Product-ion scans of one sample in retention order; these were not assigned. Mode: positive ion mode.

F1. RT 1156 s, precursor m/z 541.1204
|mz|Abundance|
|---|---|
|541.121|999|
|302.059|17|
|301.059|28|
|300.065|16|
|299.063|16|
|283.050|18|
|149.044|13|
|147.065|14|
|73.047|16|

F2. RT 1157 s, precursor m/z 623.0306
|mz|Abundance|
|---|---|
|623.030|999|
|540.005|620|
|477.991|340|
|475.993|300|
|455.987|305|
|415.972|260|
|393.968|304|
|331.954|294|

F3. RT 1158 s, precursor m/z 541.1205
|mz|Abundance|
|---|---|
|541.121|999|
|302.062|22|
|301.060|35|
|300.062|20|
|283.051|32|
|149.044|20|
|73.046|17|

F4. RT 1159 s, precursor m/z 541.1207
|mz|Abundance|
|---|---|
|541.120|999|
|302.060|25|
|301.062|43|
|300.062|27|
|283.048|22|
|282.051|23|
|149.044|25|

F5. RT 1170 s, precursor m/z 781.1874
|mz|Abundance|
|---|---|
|781.186|999|
|374.100|37|
|373.099|64|
|372.103|38|
|371.102|49|
|357.069|74|
|356.071|42|
|355.068|62|
|301.060|60|
|300.062|33|
|299.061|61|
|287.007|47|
|285.009|48|
|283.048|39|
|281.050|45|
|225.044|41|
|223.064|60|
|73.046|111|

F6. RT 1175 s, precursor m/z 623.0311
|mz|Abundance|
|---|---|
|623.029|999|
|540.006|980|
|477.988|325|
|393.971|303|

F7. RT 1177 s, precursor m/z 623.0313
|mz|Abundance|
|---|---|
|623.031|999|
|540.006|947|
|477.990|459|
|475.993|391|
|413.976|332|

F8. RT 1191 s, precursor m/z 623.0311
|mz|Abundance|
|---|---|
|623.031|999|
|540.005|927|
|477.987|475|
|475.993|330|
|393.971|385|

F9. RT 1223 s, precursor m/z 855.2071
|mz|Abundance|
|---|---|
|855.205|999|
|372.103|70|
|371.102|64|
|357.067|156|
|356.070|66|
|355.070|133|
|301.058|55|
|299.063|102|
|281.051|47|
|223.063|68|
|73.047|80|

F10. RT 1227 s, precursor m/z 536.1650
|mz|Abundance|
|---|---|
|536.167|161|
|521.137|63|
|520.139|91|
|519.139|155|
|505.106|94|
|504.108|130|
|503.107|287|
|415.037|97|
|359.029|87|
|344.976|209|
|341.017|61|
|326.966|109|
|301.062|99|
|300.063|247|
|299.062|999|
|283.031|71|
|282.053|167|
|281.051|811|
|239.095|97|
|225.042|112|
|223.063|69|
|221.085|114|
|207.032|67|
|167.055|217|
|150.044|51|
|149.045|548|
|147.065|360|
|73.047|315|

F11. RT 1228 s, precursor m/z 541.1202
|mz|Abundance|
|---|---|
|541.121|999|
|507.104|10|
|506.102|11|
|302.060|17|
|301.061|21|
|300.063|11|
|284.050|11|
|283.049|30|
|282.053|9|
|281.049|10|
|151.042|14|
|149.045|18|
|73.047|14|

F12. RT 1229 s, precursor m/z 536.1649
|mz|Abundance|
|---|---|
|536.165|148|
|521.139|49|
|520.138|72|
|519.138|183|
|505.108|68|
|504.109|124|
|503.107|302|
|415.038|92|
|359.029|74|
|344.977|165|
|326.967|112|
|301.060|112|
|300.062|255|
|299.062|999|
|283.047|91|
|282.052|167|
|281.051|731|
|265.021|50|
|239.096|79|
|225.044|103|
|223.064|64|
|221.085|89|
|207.033|58|
|167.056|148|
|150.045|56|
|149.045|460|
|147.066|321|
|73.047|275|

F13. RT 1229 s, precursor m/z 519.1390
|mz|Abundance|
|---|---|
|505.104|59|
|504.109|81|
|503.107|185|
|416.037|93|
|415.038|284|
|359.029|66|
|344.979|115|
|341.017|65|
|326.967|121|
|301.061|91|
|300.063|224|
|299.062|999|
|283.035|155|
|282.053|174|
|281.051|699|
|265.020|58|
|239.097|71|
|225.042|86|
|223.065|83|
|221.085|83|
|207.033|48|
|167.056|192|
|150.045|51|
|149.045|520|
|148.066|58|
|147.066|349|
|73.047|319|

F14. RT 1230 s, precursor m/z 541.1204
|mz|Abundance|
|---|---|
|541.120|999|
|539.164|7|
|507.104|8|
|506.109|6|
|302.061|10|
|301.061|18|
|300.062|10|
|299.061|5|
|284.049|9|
|283.049|15|
|282.052|7|
|151.043|8|
|150.044|6|
|149.044|9|
|147.066|6|
|73.047|6|

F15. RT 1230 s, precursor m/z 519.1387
|mz|Abundance|
|---|---|
|504.109|71|
|503.108|174|
|417.035|49|
|416.037|84|
|415.037|233|
|359.027|78|
|345.977|45|
|344.977|140|
|341.018|53|
|326.967|83|
|301.060|111|
|300.063|237|
|299.062|999|
|283.031|138|
|282.051|178|
|281.051|750|
|265.020|70|
|239.095|101|
|225.043|124|
|223.065|57|
|221.084|102|
|207.033|48|
|167.056|183|
|150.046|57|
|149.045|522|
|148.066|42|
|147.065|346|
|73.047|298|

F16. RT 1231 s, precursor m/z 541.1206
|mz|Abundance|
|---|---|
|541.121|999|
|523.135|5|
|507.105|10|
|506.107|9|
|302.060|15|
|301.061|21|
|300.063|13|
|299.062|6|
|284.050|10|
|283.048|16|
|282.052|8|
|281.051|5|
|151.041|8|
|150.045|6|
|149.045|9|
|148.066|6|
|147.066|9|
|73.047|10|

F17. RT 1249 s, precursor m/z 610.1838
|mz|Abundance|
|---|---|
|610.184|645|
|418.996|94|
|401.986|65|
|400.985|161|
|357.068|147|
|356.071|324|
|355.070|999|
|344.976|83|
|326.965|74|
|300.062|115|
|299.062|434|
|287.008|55|
|286.010|112|
|285.009|526|
|282.052|102|
|281.051|388|
|268.980|71|
|267.999|106|
|266.999|430|
|240.096|83|
|239.095|406|
|225.043|81|
|222.086|105|
|221.084|547|
|167.055|103|
|149.045|400|
|147.066|340|
|73.047|793|

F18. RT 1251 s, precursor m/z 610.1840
|mz|Abundance|
|---|---|
|610.183|655|
|418.996|96|
|401.985|65|
|400.985|158|
|357.068|143|
|356.071|311|
|355.070|999|
|344.976|81|
|326.966|69|
|300.063|109|
|299.062|418|
|286.010|120|
|285.010|538|
|282.052|108|
|281.051|410|
|268.980|63|
|268.000|110|
|266.999|462|
|240.096|72|
|239.095|386|
|225.043|70|
|222.085|108|
|221.085|535|
|167.056|93|
|149.045|408|
|147.066|313|
|74.048|57|
|73.047|768|

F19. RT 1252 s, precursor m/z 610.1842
|mz|Abundance|
|---|---|
|610.184|665|
|418.996|89|
|401.985|63|
|400.985|160|
|357.068|151|
|356.070|316|
|355.070|999|
|344.976|82|
|326.967|74|
|300.062|95|
|299.062|394|
|286.010|112|
|285.010|487|
|282.052|105|
|281.051|376|
|268.981|69|
|268.000|96|
|266.999|459|
|240.096|64|
|239.095|337|
|225.044|66|
|222.085|97|
|221.084|540|
|167.055|87|
|149.045|373|
|147.065|308|
|74.048|53|
|73.047|709|

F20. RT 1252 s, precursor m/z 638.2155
|mz|Abundance|
|---|---|
|638.215|999|

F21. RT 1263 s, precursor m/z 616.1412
|mz|Abundance|
|---|---|
|616.141|999|
|614.181|605|
|360.067|73|
|359.068|352|
|358.069|263|
|357.069|400|
|356.071|144|
|355.069|102|
|301.059|170|
|289.007|67|
|287.007|209|
|286.011|74|
|285.010|76|
|283.049|120|
|268.999|129|
|241.094|159|
|240.096|82|
|239.095|83|
|223.082|164|
|222.084|62|
|221.084|104|
|151.042|82|
|150.046|97|
|149.045|116|
|147.066|80|
|75.044|113|
|74.048|76|
|73.047|388|

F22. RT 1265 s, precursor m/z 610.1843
|mz|Abundance|
|---|---|
|610.184|692|
|418.996|87|
|415.036|51|
|401.986|56|
|400.984|162|
|357.068|153|
|356.070|327|
|355.070|999|
|344.977|74|
|326.966|66|
|300.063|85|
|299.062|347|
|286.010|97|
|285.010|460|
|282.052|96|
|281.051|381|
|268.994|70|
|267.999|89|
|266.999|422|
|240.096|61|
|239.095|315|
|225.043|62|
|222.085|98|
|221.084|511|
|167.055|71|
|149.045|351|
|147.066|296|
|73.047|624|

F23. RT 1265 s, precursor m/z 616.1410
|mz|Abundance|
|---|---|
|616.141|999|
|614.180|675|
|359.066|376|
|358.069|319|
|357.067|426|
|356.070|124|
|301.060|232|
|287.009|160|
|283.052|135|
|268.996|119|
|241.094|181|
|240.095|150|
|223.082|233|
|221.085|143|
|151.041|104|
|149.045|194|
|75.044|114|
|74.047|93|
|73.047|445|

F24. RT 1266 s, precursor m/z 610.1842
|mz|Abundance|
|---|---|
|610.184|639|
|577.126|49|
|418.996|90|
|401.986|55|
|400.986|162|
|357.068|138|
|356.071|310|
|355.070|999|
|344.977|72|
|326.967|70|
|300.063|81|
|299.062|387|
|286.010|110|
|285.010|474|
|282.052|103|
|281.051|389|
|268.983|78|
|268.000|99|
|267.000|439|
|240.096|57|
|239.095|337|
|225.044|71|
|222.085|99|
|221.085|522|
|167.056|84|
|149.045|380|
|147.066|285|
|73.047|703|

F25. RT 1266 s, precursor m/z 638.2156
|mz|Abundance|
|---|---|
|638.215|999|

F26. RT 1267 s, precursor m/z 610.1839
|mz|Abundance|
|---|---|
|610.184|654|
|418.996|100|
|400.985|165|
|357.068|140|
|356.071|327|
|355.070|999|
|344.977|77|
|326.966|71|
|300.063|107|
|299.062|405|
|287.007|51|
|286.009|118|
|285.009|504|
|283.047|59|
|282.052|97|
|281.051|395|
|268.981|70|
|268.000|103|
|266.999|454|
|240.096|72|
|239.095|370|
|225.043|69|
|222.085|103|
|221.084|523|
|167.055|91|
|149.045|407|
|147.065|307|
|73.047|756|

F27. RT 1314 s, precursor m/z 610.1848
|mz|Abundance|
|---|---|
|610.183|719|
|418.996|103|
|415.036|49|
|400.984|124|
|357.068|150|
|356.070|334|
|355.070|999|
|344.976|80|
|300.062|98|
|299.061|443|
|287.008|56|
|286.009|127|
|285.010|590|
|282.053|85|
|281.051|314|
|268.982|73|
|267.999|87|
|266.999|335|
|240.097|96|
|239.095|392|
|225.043|76|
|222.086|84|
|221.085|441|
|167.055|178|
|150.046|52|
|149.045|477|
|147.065|279|
|73.047|818|

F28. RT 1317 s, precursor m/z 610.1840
|mz|Abundance|
|---|---|
|610.183|659|
|418.996|85|
|401.986|62|
|400.985|168|
|357.068|148|
|356.070|325|
|355.070|999|
|344.977|64|
|326.966|66|
|300.062|86|
|299.062|346|
|286.010|105|
|285.010|419|
|282.052|94|
|281.051|379|
|268.995|54|
|268.983|66|
|268.000|96|
|266.999|426|
|240.096|59|
|239.095|284|
|225.043|60|
|222.085|102|
|221.084|499|
|167.056|75|
|149.045|342|
|147.065|281|
|73.047|641|

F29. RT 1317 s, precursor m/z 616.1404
|mz|Abundance|
|---|---|
|616.139|999|
|614.180|587|
|360.065|77|
|359.067|261|
|358.068|226|
|357.069|380|
|356.069|82|
|301.060|143|
|288.008|97|
|287.008|171|
|286.010|78|
|283.047|123|
|268.997|81|
|241.093|98|
|240.094|70|
|239.096|101|
|224.082|65|
|223.082|120|
|222.086|101|
|221.086|105|
|151.042|71|
|150.048|63|
|149.046|130|
|147.066|89|
|75.044|91|
|74.047|100|
|73.047|280|

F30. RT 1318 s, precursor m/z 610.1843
|mz|Abundance|
|---|---|
|610.183|673|
|418.995|86|
|401.985|63|
|400.985|164|
|357.068|147|
|356.070|308|
|355.070|999|
|344.977|65|
|326.966|70|
|300.062|81|
|299.062|340|
|286.010|95|
|285.010|402|
|282.052|101|
|281.051|388|
|268.995|52|
|268.981|56|
|268.000|96|
|266.999|424|
|240.096|55|
|239.095|284|
|225.043|57|
|222.085|90|
|221.084|489|
|167.055|64|
|149.045|312|
|147.066|286|
|73.047|594|

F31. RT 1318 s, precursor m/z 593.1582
|mz|Abundance|
|---|---|
|489.051|36|
|418.995|43|
|415.035|41|
|371.101|79|
|357.068|159|
|356.070|310|
|355.070|999|
|344.975|36|
|300.062|56|
|299.062|268|
|286.010|63|
|285.009|328|
|282.052|42|
|281.052|160|
|268.978|39|
|267.999|37|
|266.999|166|
|240.097|50|
|239.096|193|
|225.042|37|
|222.085|48|
|221.084|244|
|167.055|46|
|149.045|178|
|147.066|127|
|73.047|415|

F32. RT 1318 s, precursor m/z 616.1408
|mz|Abundance|
|---|---|
|616.141|999|
|614.181|481|
|359.066|236|
|358.068|233|
|357.069|291|
|356.070|77|
|355.069|52|
|302.060|65|
|301.059|138|
|289.006|75|
|288.008|92|
|287.007|128|
|285.009|54|
|283.050|118|
|270.000|60|
|268.997|97|
|241.094|115|
|240.096|66|
|239.096|60|
|223.081|145|
|222.085|55|
|221.085|99|
|151.043|72|
|149.045|96|
|147.065|97|
|75.044|88|
|74.047|96|
|73.047|317|

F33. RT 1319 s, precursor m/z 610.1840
|mz|Abundance|
|---|---|
|610.183|699|
|418.996|76|
|415.036|51|
|401.986|53|
|400.985|161|
|371.101|47|
|357.068|144|
|356.070|308|
|355.070|999|
|344.977|58|
|326.966|66|
|300.062|76|
|299.061|300|
|286.009|87|
|285.009|370|
|282.052|93|
|281.051|375|
|268.994|55|
|267.999|92|
|266.999|425|
|240.096|49|
|239.095|259|
|222.085|93|
|221.084|466|
|167.055|58|
|149.045|287|
|147.065|269|
|73.047|534|

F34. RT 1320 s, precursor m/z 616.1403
|mz|Abundance|
|---|---|
|616.139|999|
|614.181|493|
|359.067|252|
|358.068|206|
|357.068|286|
|356.070|71|
|355.070|56|
|303.059|60|
|302.061|56|
|301.059|101|
|288.008|58|
|287.008|125|
|285.009|64|
|283.049|95|
|268.997|96|
|241.092|114|
|239.095|79|
|224.083|52|
|223.082|104|
|222.085|83|
|221.084|71|
|151.043|75|
|149.063|62|
|149.045|86|
|147.066|52|
|75.043|84|
|74.048|64|
|73.047|254|

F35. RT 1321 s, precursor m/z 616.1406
|mz|Abundance|
|---|---|
|616.139|999|
|614.180|393|
|359.066|240|
|358.068|220|
|357.068|299|
|356.071|100|
|302.061|81|
|301.060|148|
|289.005|84|
|288.007|120|
|287.008|185|
|286.011|71|
|285.012|71|
|283.048|148|
|270.994|74|
|269.998|70|
|268.997|163|
|241.092|129|
|240.096|72|
|239.095|85|
|223.082|167|
|222.085|82|
|221.085|93|
|151.043|119|
|149.044|136|
|147.066|111|
|75.044|113|
|73.047|356|

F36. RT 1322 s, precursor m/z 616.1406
|mz|Abundance|
|---|---|
|616.140|999|
|614.181|482|
|404.982|65|
|360.065|77|
|359.065|247|
|358.067|211|
|357.068|351|
|356.069|95|
|302.060|69|
|301.060|150|
|300.062|68|
|289.004|65|
|288.008|82|
|287.008|154|
|283.050|150|
|281.051|62|
|268.996|128|
|241.092|132|
|223.083|129|
|221.084|97|
|151.042|81|
|150.046|77|
|149.063|68|
|149.044|125|
|147.065|109|
|75.044|120|
|74.049|87|
|73.047|365|

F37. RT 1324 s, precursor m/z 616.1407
|mz|Abundance|
|---|---|
|616.141|999|
|614.180|646|
|359.065|324|
|358.069|336|
|357.068|421|
|356.070|111|
|355.068|93|
|303.059|111|
|301.061|232|
|289.006|90|
|288.008|136|
|287.008|316|
|283.050|157|
|269.997|103|
|268.996|179|
|268.000|83|
|266.999|86|
|241.093|166|
|239.096|155|
|223.082|177|
|222.086|95|
|221.084|147|
|151.043|112|
|149.045|194|
|147.066|98|
|75.044|181|
|74.048|151|
|73.047|534|

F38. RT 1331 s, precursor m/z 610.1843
|mz|Abundance|
|---|---|
|610.184|670|
|418.996|118|
|400.985|154|
|357.068|141|
|356.071|298|
|355.070|999|
|344.978|82|
|300.063|122|
|299.062|482|
|287.007|65|
|286.010|147|
|285.010|512|
|282.052|91|
|281.051|348|
|268.982|71|
|268.000|83|
|266.999|400|
|240.096|85|
|239.095|454|
|225.042|89|
|222.085|104|
|221.084|497|
|167.056|156|
|150.045|66|
|149.045|446|
|147.066|314|
|74.047|70|
|73.047|809|

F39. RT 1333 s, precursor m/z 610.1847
|mz|Abundance|
|---|---|
|610.184|768|
|577.127|60|
|418.996|112|
|400.985|151|
|357.068|144|
|356.071|365|
|355.070|999|
|344.977|73|
|326.967|60|
|300.063|116|
|299.062|488|
|286.011|136|
|285.010|577|
|282.053|96|
|281.051|361|
|268.980|67|
|267.999|98|
|266.999|439|
|240.095|74|
|239.095|450|
|225.044|82|
|222.085|94|
|221.084|540|
|167.056|140|
|150.046|60|
|149.045|460|
|147.065|348|
|73.047|958|

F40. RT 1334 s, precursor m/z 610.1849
|mz|Abundance|
|---|---|
|610.185|665|
|418.997|127|
|415.038|58|
|400.983|137|
|357.069|186|
|356.072|343|
|355.070|999|
|344.976|67|
|301.059|74|
|300.064|110|
|299.062|486|
|286.010|132|
|285.010|599|
|282.052|74|
|281.052|389|
|268.000|68|
|266.999|436|
|240.096|82|
|239.095|464|
|225.044|74|
|222.086|90|
|221.085|509|
|167.056|181|
|149.045|475|
|148.066|60|
|147.066|267|
|74.048|67|
|73.047|952|

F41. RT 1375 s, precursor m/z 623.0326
|mz|Abundance|
|---|---|
|623.032|999|
|558.017|271|
|540.006|832|
|477.987|487|
|475.994|421|
|393.970|440|

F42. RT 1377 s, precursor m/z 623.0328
|mz|Abundance|
|---|---|
|623.032|999|
|540.008|821|
|477.989|456|
|475.995|322|
|455.990|309|
|393.972|399|
|331.953|267|

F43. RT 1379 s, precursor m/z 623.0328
|mz|Abundance|
|---|---|
|623.031|999|
|540.003|965|
|477.989|514|
|475.995|248|
|455.989|319|
|413.976|323|
|393.970|531|

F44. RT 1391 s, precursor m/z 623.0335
|mz|Abundance|
|---|---|
|623.033|999|
|558.017|255|
|540.007|740|
|477.990|391|
|475.992|316|
|455.986|246|
|415.974|245|
|413.980|271|
|393.971|375|
|331.954|313|
|291.940|138|
|289.944|172|

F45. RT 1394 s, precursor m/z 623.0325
|mz|Abundance|
|---|---|
|623.031|999|
|558.014|236|
|540.006|863|
|477.990|467|
|475.992|294|
|455.989|269|
|415.976|250|
|413.976|274|
|393.971|392|
|351.961|164|
|331.953|221|
|289.944|187|

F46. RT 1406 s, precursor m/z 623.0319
|mz|Abundance|
|---|---|
|623.031|999|
|558.015|326|
|540.006|788|
|477.990|372|
|475.994|414|
|455.987|294|
|415.973|260|
|413.977|244|
|393.971|446|
|351.958|133|
|331.953|242|

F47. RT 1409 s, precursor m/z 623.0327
|mz|Abundance|
|---|---|
|623.031|999|
|558.016|326|
|541.011|163|
|540.007|999|
|477.989|463|
|475.993|320|
|455.987|303|
|415.972|224|
|413.977|245|
|393.971|400|
|351.958|185|
|331.955|197|
|311.948|119|
|290.927|184|

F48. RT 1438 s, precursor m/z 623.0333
|mz|Abundance|
|---|---|
|623.033|999|
|540.007|736|
|331.955|359|

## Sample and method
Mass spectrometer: impact
Run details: run type: blank
Title: Burkholderia trimethoprim LB
Tags: Burkholderia, Trimethoprim
